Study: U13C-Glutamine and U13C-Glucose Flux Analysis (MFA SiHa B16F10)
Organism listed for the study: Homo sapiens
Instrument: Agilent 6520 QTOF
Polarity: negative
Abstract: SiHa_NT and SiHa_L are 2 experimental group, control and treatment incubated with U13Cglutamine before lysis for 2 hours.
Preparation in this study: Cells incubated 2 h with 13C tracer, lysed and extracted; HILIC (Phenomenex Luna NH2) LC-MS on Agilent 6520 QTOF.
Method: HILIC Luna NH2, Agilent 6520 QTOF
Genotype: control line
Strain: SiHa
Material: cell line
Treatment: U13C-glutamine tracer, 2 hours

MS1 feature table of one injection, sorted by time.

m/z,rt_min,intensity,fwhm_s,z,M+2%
492.801,22.75,1.4e3,25,-,-
272.090,22.75,1.2e3,42,-,-
444.955,22.75,1.1e3,86,-,-
254.907,22.77,2.6e3,50,-,-
332.879,22.77,1.9e3,36,-,-
390.817,22.77,1.4e3,19,-,-
674.797,22.77,1.4e3,68,-,-
350.912,22.77,1.3e3,14,-,-
498.845,22.77,1.1e3,24,-,-
408.827,22.78,2.1e3,57,-,-
484.879,22.78,1.9e3,186,-,-
504.832,22.80,1.0e3,41,-,-
665.790,22.80,1.0e3,49,-,-
317.890,22.82,2.8e3,15,-,-
417.876,22.82,1.2e3,5,-,-
356.992,22.83,1.8e3,6,-,-
434.839,22.83,1.1e3,18,-,-
374.855,22.85,2.7e3,19,-,-
778.774,22.85,1.6e3,91,-,-
350.858,22.85,1.3e3,40,-,-
176.933,22.87,2.5e3,50,-,-
362.896,22.88,2.1e3,240,-,-
603.815,22.88,1.7e3,25,-,-
522.848,22.88,1.1e3,11,-,-
522.842,22.90,1.2e3,230,-,-
286.914,22.90,1.1e3,16,-,-
701.799,22.92,2.7e3,318,-,-
698.772,22.92,1.3e3,15,-,-
840.742,22.93,1.0e3,142,1,-
727.790,22.95,1.1e3,52,-,-
761.767,22.97,2.6e3,367,-,-
598.825,22.97,1.6e3,101,-,-
177.041,22.97,1.3e3,6,-,-
348.859,22.98,2.3e3,29,-,-
803.773,22.98,1.5e3,102,-,-
235.922,22.98,1.3e3,39,-,-
820.736,22.98,1.1e3,184,1,-
623.823,23.00,2.8e3,279,-,-
198.955,23.00,2.0e3,119,-,-
582.810,23.00,1.4e3,107,-,-
630.788,23.00,1.1e3,9,1,52
683.790,23.02,3.2e3,329,-,-
562.838,23.02,2.1e3,75,-,-
390.818,23.02,1.2e3,13,-,-
882.755,23.02,1.2e3,7,-,-
762.765,23.03,2.1e3,355,-,-
276.925,23.03,2.1e3,5,-,-
350.914,23.03,1.4e3,25,-,-
270.931,23.05,1.8e3,7,-,-
382.907,23.05,1.6e3,10,-,-
434.829,23.05,1.2e3,8,-,-
597.821,23.07,2.2e3,293,-,-
620.819,23.07,1.1e3,12,-,-
376.854,23.07,1.1e3,26,-,-
561.824,23.08,1.8e3,16,-,-
778.777,23.08,1.7e3,31,-,-
863.743,23.08,1.7e3,308,-,-
725.793,23.08,1.5e3,95,-,-
616.220,23.10,2.1e3,27,-,-
296.882,23.10,1.4e3,40,-,-
805.769,23.10,1.3e3,225,-,-
175.955,23.12,1.4e3,8,-,-
741.760,23.12,1.3e3,100,-,-
193.054,23.12,1.3e3,42,-,-
381.905,23.13,2.8e3,98,-,-
314.884,23.13,2.4e3,34,-,-
422.862,23.13,2.0e3,300,-,-
483.879,23.15,1.1e3,9,-,-
146.029,23.15,1.0e3,36,-,-
699.797,23.17,3.0e3,327,-,-
390.963,23.17,1.3e3,38,-,-
503.837,23.17,1.3e3,61,-,-
177.038,23.17,1.3e3,26,-,-
215.914,23.17,1.2e3,86,-,-
674.797,23.18,1.8e3,53,-,-
443.872,23.18,1.2e3,16,-,-
176.978,23.18,1.2e3,68,-,-
374.854,23.20,3.1e3,113,-,-
312.837,23.20,1.5e3,31,-,-
196.994,23.20,1.3e3,78,-,-
311.086,23.20,1.0e3,24,-,-
779.776,23.20,1.0e3,74,-,-
276.929,23.22,2.0e3,11,-,-
726.790,23.23,1.9e3,328,-,-
595.810,23.25,2.7e3,53,-,-
685.785,23.25,1.3e3,123,-,-
604.813,23.27,2.6e3,274,-,-
276.880,23.27,2.6e3,92,-,-
192.069,23.27,1.4e3,28,-,-
664.781,23.28,1.8e3,293,-,-
134.973,23.28,1.2e3,76,-,-
551.814,23.30,1.7e3,74,-,-
443.869,23.30,1.4e3,82,-,-
208.936,23.30,1.0e3,6,-,-
348.862,23.32,1.8e3,7,-,-
777.772,23.32,1.1e3,83,-,-
313.900,23.32,1.1e3,34,-,-
317.891,23.33,2.6e3,248,-,-
254.957,23.33,1.5e3,31,-,-
882.748,23.33,1.4e3,119,-,-
193.057,23.33,1.1e3,35,-,-
684.787,23.35,3.0e3,309,-,-
408.827,23.35,2.5e3,31,-,-
890.730,23.35,1.0e3,245,1,-
581.814,23.37,2.6e3,319,1,-
624.821,23.37,2.1e3,230,1,-
320.886,23.37,1.9e3,228,-,-
702.798,23.37,1.7e3,306,-,-
512.800,23.37,1.3e3,94,-,-
840.737,23.37,1.1e3,5,-,-
276.930,23.38,1.7e3,7,-,-
382.904,23.40,1.7e3,192,-,-
296.883,23.40,1.2e3,30,-,-
582.810,23.40,1.2e3,24,-,-
271.881,23.40,1.1e3,85,-,-
865.741,23.42,1.5e3,238,-,-
350.858,23.42,1.1e3,19,-,-
177.040,23.43,1.6e3,8,-,-
763.764,23.43,1.1e3,155,-,-
361.896,23.43,1.1e3,14,-,-
546.823,23.43,1.1e3,8,-,-
174.058,23.45,2.3e3,91,-,-
330.997,23.45,1.6e3,125,-,-
373.864,23.45,1.5e3,197,-,-
803.771,23.45,1.4e3,166,-,-
983.002,23.45,1.3e3,78,-,-
421.865,23.45,1.0e3,91,-,-
264.007,23.47,1.6e3,117,-,-
418.870,23.47,1.1e3,5,-,-
312.837,23.47,1.1e3,9,-,-
942.717,23.48,1.4e3,292,-,-
285.096,23.48,1.4e3,54,-,-
150.939,23.48,1.3e3,32,-,-
265.005,23.48,1.1e3,12,-,-
881.750,23.48,1.0e3,140,-,-
176.976,23.48,1.0e3,11,-,-
620.815,23.50,1.2e3,72,-,-
198.957,23.52,1.8e3,12,-,-
786.760,23.53,1.8e3,318,1,-
392.847,23.53,1.5e3,24,-,-
603.815,23.55,1.5e3,90,-,-
785.765,23.55,1.3e3,129,-,-
356.850,23.57,1.2e3,70,-,-
340.895,23.58,2.2e3,264,-,-
516.829,23.58,2.0e3,74,-,-
498.847,23.58,1.2e3,90,-,-
648.813,23.58,1.2e3,76,-,-
254.955,23.58,1.2e3,8,-,-
314.880,23.60,3.1e3,81,-,-
742.758,23.60,2.0e3,329,-,-
521.846,23.62,2.1e3,203,-,-
177.037,23.62,1.2e3,7,-,-
512.794,23.63,1.2e3,16,-,-
215.915,23.65,1.5e3,11,-,-
216.914,23.65,1.2e3,58,-,-
417.869,23.65,1.2e3,13,-,-
275.106,23.67,1.4e3,59,-,-
392.850,23.68,1.6e3,33,-,-
177.038,23.70,1.3e3,34,-,-
785.763,23.70,1.3e3,94,-,-
576.815,23.70,1.3e3,8,-,-
423.860,23.70,1.1e3,19,-,-
390.815,23.72,1.5e3,60,-,-
254.959,23.72,1.2e3,10,-,-
556.807,23.73,1.2e3,67,-,-
208.071,23.75,1.4e3,55,-,-
276.878,23.77,2.6e3,20,-,-
312.837,23.77,1.3e3,17,-,-
654.758,23.77,1.0e3,21,-,-
256.877,23.78,1.1e3,8,-,-
390.860,23.78,1.0e3,20,-,-
705.998,23.80,1.2e3,9,-,-
381.905,23.82,2.4e3,129,-,-
516.826,23.82,2.0e3,9,-,-
176.935,23.82,1.9e3,15,-,-
450.792,23.82,1.3e3,5,-,-
272.090,23.82,1.1e3,13,-,-
508.809,23.82,1.0e3,61,-,-
839.744,23.83,1.6e3,325,-,-
350.906,23.83,1.4e3,14,-,-
806.768,23.83,1.0e3,170,-,-
408.827,23.85,2.1e3,64,-,-
804.769,23.85,1.8e3,324,-,-
673.784,23.85,1.0e3,31,-,-
286.909,23.85,1.0e3,23,-,-
759.769,23.87,3.1e3,364,-,-
358.880,23.87,2.2e3,311,-,-
176.978,23.87,1.2e3,31,-,-
212.913,23.88,1.4e3,12,-,-
235.922,23.88,1.3e3,45,-,-
648.812,23.92,1.4e3,43,-,-
254.955,23.92,1.3e3,10,-,-
503.836,23.92,1.3e3,133,-,-
582.811,23.92,1.1e3,59,-,-
665.784,23.92,1.1e3,16,-,-
319.888,23.93,2.5e3,200,-,-
175.956,23.93,1.7e3,111,-,-
350.914,23.93,1.5e3,8,-,-
285.097,23.93,1.4e3,24,-,-
866.738,23.93,1.3e3,317,-,-
345.014,23.95,1.5e3,114,-,-
208.069,23.95,1.2e3,7,-,-
880.030,23.95,1.0e3,7,-,-
486.801,23.95,1.0e3,21,-,-
504.833,23.95,1.0e3,36,-,-
276.880,23.97,2.8e3,36,-,-
400.861,23.97,2.3e3,365,-,-
212.911,23.97,1.4e3,23,-,-
663.783,23.97,1.0e3,63,-,-
516.818,23.98,1.8e3,7,-,-
598.820,23.98,1.6e3,33,-,-
882.747,24.00,1.3e3,195,-,-
725.792,24.00,1.3e3,128,-,-
196.996,24.00,1.3e3,13,-,-
496.825,24.00,1.2e3,35,-,-
545.848,24.00,1.1e3,26,-,-
744.758,24.00,1.0e3,46,-,-
276.926,24.03,2.0e3,118,-,-
392.849,24.03,1.7e3,21,-,-
555.813,24.03,1.2e3,95,-,-
943.717,24.05,1.0e3,55,-,-
630.795,24.07,1.5e3,99,-,-
417.871,24.07,1.4e3,96,-,-
561.819,24.08,2.1e3,53,-,-
176.937,24.08,2.0e3,14,-,-
376.851,24.10,1.1e3,15,-,-
582.808,24.12,1.3e3,13,-,-
444.955,24.12,1.1e3,46,-,-
254.958,24.13,1.6e3,13,-,-
598.827,24.15,1.3e3,6,-,-
508.810,24.15,1.0e3,8,-,-
556.803,24.17,1.4e3,110,-,-
272.934,24.17,1.2e3,7,-,-
484.873,24.18,1.1e3,7,-,-
120.037,24.22,1.3e3,11,-,-
838.745,24.23,2.2e3,337,-,-
741.764,24.23,1.2e3,9,-,-
215.914,24.23,1.1e3,28,-,-
176.932,24.25,1.9e3,8,-,-
150.939,24.25,1.2e3,35,-,-
680.793,24.27,1.4e3,211,-,-
562.833,24.30,1.8e3,40,-,-
285.093,24.32,1.3e3,16,-,-
192.069,24.33,1.3e3,18,-,-
628.741,24.33,1.1e3,9,-,-
256.876,24.33,1.0e3,33,-,-
340.897,24.35,1.9e3,6,-,-
208.071,24.35,1.6e3,66,-,-
235.923,24.35,1.4e3,34,-,-
212.914,24.35,1.2e3,14,-,-
176.936,24.37,1.8e3,6,-,-
177.039,24.37,1.4e3,19,-,-
624.820,24.38,1.5e3,126,-,-
196.993,24.38,1.2e3,61,-,-
157.946,24.40,1.3e3,175,-,-
486.806,24.40,1.2e3,9,-,-
659.790,24.42,1.4e3,160,-,-
270.932,24.42,1.3e3,6,-,-
254.905,24.43,2.6e3,8,-,-
733.771,24.43,1.3e3,132,-,-
254.953,24.43,1.3e3,9,-,-
673.783,24.43,1.1e3,40,-,-
648.805,24.43,1.0e3,22,-,-
698.764,24.45,1.5e3,78,-,-
691.973,24.47,1.0e3,13,-,-
408.829,24.48,2.1e3,82,-,-
593.779,24.48,1.4e3,160,-,-
275.107,24.48,1.4e3,17,-,-
390.964,24.50,1.4e3,80,-,-
296.885,24.50,1.2e3,11,-,-
641.783,24.50,1.2e3,146,-,-
881.747,24.50,1.0e3,168,-,-
576.822,24.52,1.7e3,171,-,-
193.054,24.52,1.4e3,75,-,-
478.838,24.53,2.6e3,357,-,-
198.954,24.55,2.1e3,97,-,-
674.795,24.57,1.7e3,79,-,-
741.760,24.57,1.1e3,25,-,-
551.813,24.58,1.9e3,56,-,-
254.954,24.58,1.3e3,8,-,-
212.912,24.58,1.2e3,113,-,-
208.936,24.58,1.0e3,71,-,-
514.947,24.60,1.1e3,114,-,-
332.885,24.62,2.3e3,7,-,-
516.849,24.62,1.6e3,9,-,-
313.899,24.62,1.5e3,103,-,-
198.952,24.62,1.2e3,10,-,-
538.944,24.62,1.0e3,104,-,-
168.964,24.63,2.3e3,239,-,-
307.076,24.63,1.5e3,9,-,-
941.720,24.63,1.1e3,270,-,-
275.107,24.65,1.2e3,21,-,-
561.814,24.70,1.7e3,11,-,-
777.772,24.70,1.2e3,150,-,-
675.787,24.70,1.1e3,26,-,-
319.888,24.72,2.5e3,164,-,-
561.816,24.72,1.8e3,62,-,-
443.865,24.72,1.1e3,6,-,-
545.843,24.73,1.1e3,24,-,-
599.812,24.73,1.0e3,29,-,-
452.822,24.75,2.2e3,224,-,-
433.833,24.75,1.1e3,35,-,-
459.830,24.77,2.1e3,317,-,-
733.776,24.80,1.6e3,9,-,-
350.914,24.80,1.4e3,49,-,-
690.764,24.80,1.3e3,67,-,-
582.816,24.80,1.2e3,15,-,-
320.887,24.82,1.8e3,60,-,-
176.934,24.85,1.9e3,6,-,-
484.881,24.85,1.3e3,19,-,-
438.877,24.85,1.3e3,9,-,-
193.057,24.87,1.1e3,21,-,-
438.883,24.88,1.4e3,67,-,-
628.746,24.88,1.2e3,50,-,-
840.743,24.90,1.2e3,202,-,-
942.713,24.90,1.0e3,12,-,-
715.762,24.90,1.0e3,100,-,-
785.767,24.90,1.0e3,43,-,-
498.846,24.92,1.0e3,40,-,-
434.829,24.93,1.2e3,23,-,-
943.716,24.93,1.0e3,154,-,-
637.786,24.97,3.2e3,360,-,-
255.233,24.97,1.1e3,107,-,-
654.757,24.98,1.2e3,36,-,-
508.811,25.00,1.2e3,83,-,-
516.820,25.02,2.3e3,35,-,-
562.828,25.02,1.4e3,38,-,-
150.937,25.02,1.2e3,41,-,-
175.957,25.03,1.9e3,93,-,-
252.923,25.03,1.0e3,35,-,-
216.913,25.05,1.3e3,109,-,-
265.003,25.05,1.0e3,37,-,-
543.848,25.07,1.4e3,98,-,-
674.782,25.07,1.4e3,6,-,-
434.834,25.07,1.2e3,22,-,-
658.791,25.08,3.1e3,359,-,-
275.106,25.08,1.6e3,24,-,-
582.812,25.08,1.3e3,74,-,-
198.952,25.08,1.3e3,17,-,-
270.930,25.08,1.2e3,10,-,-
545.846,25.08,1.2e3,97,-,-
313.987,25.08,1.2e3,27,-,-
253.021,25.10,2.8e3,411,-,-
374.853,25.10,2.6e3,93,-,-
332.883,25.10,2.5e3,239,-,-
741.760,25.10,1.1e3,109,-,-
551.812,25.12,2.1e3,18,-,-
727.789,25.12,1.2e3,195,-,-
285.097,25.13,1.6e3,70,-,-
820.735,25.13,1.1e3,129,-,-
215.913,25.15,1.2e3,49,-,-
611.789,25.15,1.0e3,84,-,-
345.017,25.17,1.5e3,9,-,-
628.748,25.18,1.0e3,5,-,-
433.830,25.18,1.0e3,14,-,-
254.909,25.20,2.3e3,9,-,-
516.802,25.20,2.2e3,8,-,-
198.955,25.22,1.7e3,47,-,-
208.072,25.22,1.4e3,18,-,-
814.743,25.22,1.1e3,30,-,-
177.039,25.23,1.5e3,52,-,-
443.871,25.23,1.1e3,37,-,-
555.814,25.23,1.1e3,78,-,-
307.076,25.25,1.3e3,7,-,-
434.829,25.27,1.2e3,8,-,-
120.037,25.27,1.1e3,58,-,-
295.889,25.28,3.0e3,203,-,-
340.896,25.32,2.0e3,20,-,-
408.824,25.35,1.7e3,17,-,-
628.745,25.38,1.4e3,9,-,-
698.759,25.40,1.4e3,25,-,-
313.902,25.40,1.3e3,6,-,-
434.975,25.40,1.3e3,5,-,-
356.852,25.40,1.2e3,116,-,-
514.945,25.40,1.1e3,22,-,-
196.995,25.40,1.0e3,7,-,-
272.883,25.42,1.8e3,81,-,-
382.902,25.43,1.2e3,14,-,-
276.926,25.45,1.8e3,74,-,-
120.038,25.45,1.6e3,4,-,-
157.122,25.47,1.2e3,20,-,-
272.934,25.47,1.0e3,10,-,-
709.775,25.47,1.0e3,212,-,-
434.834,25.48,1.1e3,9,-,-
785.762,25.48,1.0e3,78,-,-
195.032,25.50,1.1e3,46,-,-
512.795,25.52,1.7e3,106,-,-
417.872,25.52,1.4e3,47,-,-
208.072,25.53,1.2e3,4,-,-
641.781,25.53,1.2e3,119,-,-
390.813,25.53,1.1e3,15,-,-
265.005,25.55,1.1e3,55,-,-
392.851,25.57,1.9e3,164,-,-
330.898,25.58,1.4e3,24,-,-
865.738,25.60,1.5e3,80,-,-
484.878,25.60,1.0e3,25,-,-
434.828,25.62,1.2e3,8,-,-
345.012,25.65,1.3e3,7,-,-
390.821,25.65,1.1e3,10,-,-
498.845,25.67,1.1e3,32,-,-
